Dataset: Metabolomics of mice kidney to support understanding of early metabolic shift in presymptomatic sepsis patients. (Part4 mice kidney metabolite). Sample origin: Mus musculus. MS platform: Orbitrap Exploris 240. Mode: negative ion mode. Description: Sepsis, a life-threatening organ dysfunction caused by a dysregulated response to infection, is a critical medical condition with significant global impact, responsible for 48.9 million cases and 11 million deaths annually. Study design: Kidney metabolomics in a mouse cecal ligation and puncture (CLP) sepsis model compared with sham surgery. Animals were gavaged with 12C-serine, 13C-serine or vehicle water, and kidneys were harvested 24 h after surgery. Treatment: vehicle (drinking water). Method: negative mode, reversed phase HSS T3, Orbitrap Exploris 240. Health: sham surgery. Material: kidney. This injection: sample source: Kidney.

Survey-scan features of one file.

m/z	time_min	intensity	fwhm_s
927.480	7.10	6.3e4	2
261.134	7.11	4.6e5	3
227.093	7.11	3.5e5	3
184.098	7.11	1.6e5	3
530.320	7.11	9.1e4	3
197.082	7.11	8.4e4	4
214.108	7.11	7.3e4	5
574.346	7.13	2.2e5	3
796.908	7.13	2.2e5	3
696.893	7.13	1.3e5	3
528.341	7.13	1.2e5	3
656.295	7.13	9.1e4	3
564.317	7.13	9.1e4	3
642.333	7.13	9.0e4	3
588.306	7.13	8.8e4	3
578.280	7.13	8.6e4	3
408.194	7.13	7.4e4	5
807.473	7.13	7.4e4	3
564.286	7.14	3.2e5	3
753.913	7.14	2.6e5	3
688.391	7.14	1.4e5	3
621.328	7.14	1.4e5	3
473.298	7.14	1.1e5	5
867.406	7.14	9.8e4	3
200.129	7.14	6.8e4	3
556.335	7.14	6.7e4	4
443.288	7.15	2.2e5	3
546.341	7.15	1.1e5	3
906.446	7.15	8.7e4	3
253.145	7.15	7.1e4	3
591.315	7.16	1.9e5	3
498.330	7.17	5.3e5	3
356.255	7.17	4.9e5	8
512.346	7.17	2.5e5	3
558.351	7.17	2.4e5	3
875.467	7.17	2.1e5	4
626.338	7.17	1.9e5	3
548.323	7.17	1.6e5	2
486.207	7.17	1.2e5	3
575.342	7.17	1.2e5	3
470.249	7.17	1.0e5	7
343.140	7.17	7.5e4	3
520.277	7.17	7.3e4	2
571.329	7.17	6.5e4	2
908.456	7.17	6.3e4	3
490.217	7.18	1.4e5	2
529.250	7.18	1.0e5	3
412.201	7.18	8.8e4	2
116.035	7.18	8.4e4	3
734.376	7.18	7.6e4	3
427.293	7.18	6.8e4	5
239.092	7.19	5.3e5	3
342.240	7.19	1.6e5	3
388.245	7.19	1.3e5	3
719.374	7.19	1.3e5	5
415.256	7.19	1.2e5	3
195.103	7.19	1.1e5	3
141.092	7.19	1.0e5	3
415.236	7.19	1.0e5	3
151.113	7.19	8.0e4	3
721.356	7.20	2.8e5	3
789.344	7.20	1.6e5	3
822.473	7.20	1.6e5	3
732.339	7.20	1.4e5	3
738.347	7.20	1.4e5	3
711.328	7.20	1.3e5	3
734.335	7.20	8.2e4	3
527.270	7.20	7.5e4	3
675.350	7.20	7.0e4	3
243.124	7.21	1.9e5	5
335.111	7.21	1.5e5	3
635.342	7.22	1.7e5	3
895.978	7.22	1.6e5	3
774.420	7.22	1.2e5	3
918.982	7.22	9.8e4	3
671.319	7.22	8.2e4	3
211.098	7.24	3.8e5	4
507.283	7.24	8.4e4	5
545.262	7.24	7.1e4	3
575.270	7.24	7.0e4	4
185.082	7.25	1.9e5	4
183.005	7.25	1.1e5	3
597.326	7.25	9.6e4	3
167.108	7.25	9.4e4	4
360.239	7.25	6.4e4	3
935.489	7.26	2.3e5	3
684.395	7.26	1.8e5	3
249.032	7.26	1.3e5	3
390.159	7.26	1.3e5	3
925.460	7.26	8.2e4	3
910.525	7.26	7.9e4	3
477.273	7.26	7.4e4	3
674.366	7.26	7.0e4	3
390.240	7.27	3.6e5	5
67.936	7.27	1.4e5	2
925.989	7.27	8.8e4	3
725.407	7.27	7.3e4	3
459.283	7.28	2.8e5	3
527.270	7.28	1.6e5	3
449.254	7.28	1.5e5	3
309.963	7.28	1.4e5	3
803.916	7.28	1.3e5	3
413.277	7.28	1.1e5	3
270.020	7.28	9.9e4	2
476.273	7.28	9.7e4	3
287.022	7.28	7.4e4	3
223.028	7.29	4.0e5	3
503.309	7.29	2.2e5	3
125.097	7.29	1.9e5	3
457.303	7.29	1.5e5	2
241.039	7.29	1.5e5	3
493.280	7.29	1.4e5	3
571.297	7.29	1.2e5	3
209.079	7.29	9.1e4	3
332.020	7.29	8.4e4	3
844.384	7.29	7.5e4	3
186.114	7.30	5.7e5	3
510.330	7.31	2.8e5	3
816.413	7.31	1.3e5	3
255.070	7.31	6.6e4	3
487.314	7.32	1.9e5	3
441.308	7.32	1.4e5	3
555.302	7.32	1.3e5	2
477.286	7.32	1.1e5	3
348.051	7.32	7.0e4	3
402.261	7.34	3.0e5	3
356.255	7.34	2.5e5	3
525.272	7.34	1.2e5	3
392.232	7.34	1.0e5	3
271.166	7.34	6.7e4	3
717.394	7.35	3.9e5	3
734.410	7.35	2.6e5	3
885.510	7.35	8.1e4	3
145.087	7.35	7.8e4	3
759.877	7.35	7.3e4	3
155.108	7.35	7.0e4	5
303.145	7.36	7.6e4	3
255.160	7.36	7.2e4	6
214.145	7.37	2.5e5	3
834.441	7.37	1.8e5	3
824.411	7.37	7.7e4	3
568.278	7.37	6.8e4	3
253.192	7.39	4.4e5	3
334.190	7.39	4.0e5	3
236.096	7.39	3.2e5	3
199.098	7.39	3.0e5	3
255.062	7.39	1.1e5	5
371.255	7.39	8.5e4	3
223.028	7.40	3.4e5	3
757.381	7.40	1.7e5	3
241.073	7.40	1.6e5	3
241.039	7.40	9.4e4	3
287.198	7.41	3.9e5	3
69.493	7.41	2.7e5	3
74.605	7.41	1.9e5	3
69.605	7.41	8.8e4	3
82.159	7.41	8.6e4	3
185.082	7.42	1.4e5	3
569.317	7.42	7.5e4	2
309.101	7.44	5.1e5	3
668.386	7.44	6.9e4	3
210.077	7.44	6.6e4	3
243.171	7.45	7.0e4	3
299.026	7.46	2.9e5	3
416.277	7.46	6.8e4	4
386.230	7.48	1.6e5	3
501.330	7.48	9.0e4	5
617.367	7.48	8.3e4	3
432.235	7.48	6.6e4	3
165.979	7.49	2.5e5	3
159.103	7.49	1.6e5	3
766.884	7.49	6.6e4	3
198.114	7.50	1.0e5	3
255.160	7.50	9.8e4	3
213.113	7.51	2.6e5	3
168.103	7.51	7.9e4	2
435.958	7.52	3.2e5	3
225.150	7.52	1.4e5	3
271.155	7.54	4.5e5	3
269.085	7.54	6.5e4	3
518.179	7.55	2.5e5	3
467.182	7.55	1.4e5	3
440.163	7.55	1.1e5	3
185.118	7.55	1.0e5	3
188.951	7.55	9.1e4	3
294.065	7.55	8.3e4	3
228.160	7.56	3.2e5	3
144.962	7.56	6.6e4	5
134.987	7.58	1.2e5	3
257.176	7.58	1.2e5	3
417.213	7.58	1.0e5	4
239.048	7.58	9.5e4	3
250.976	7.59	1.8e5	3
345.155	7.59	1.4e5	3
287.150	7.59	8.3e4	3
152.035	7.59	7.6e4	3
309.101	7.61	5.1e5	3
200.129	7.61	1.2e5	3
221.082	7.64	1.1e5	3
682.401	7.66	5.2e5	3
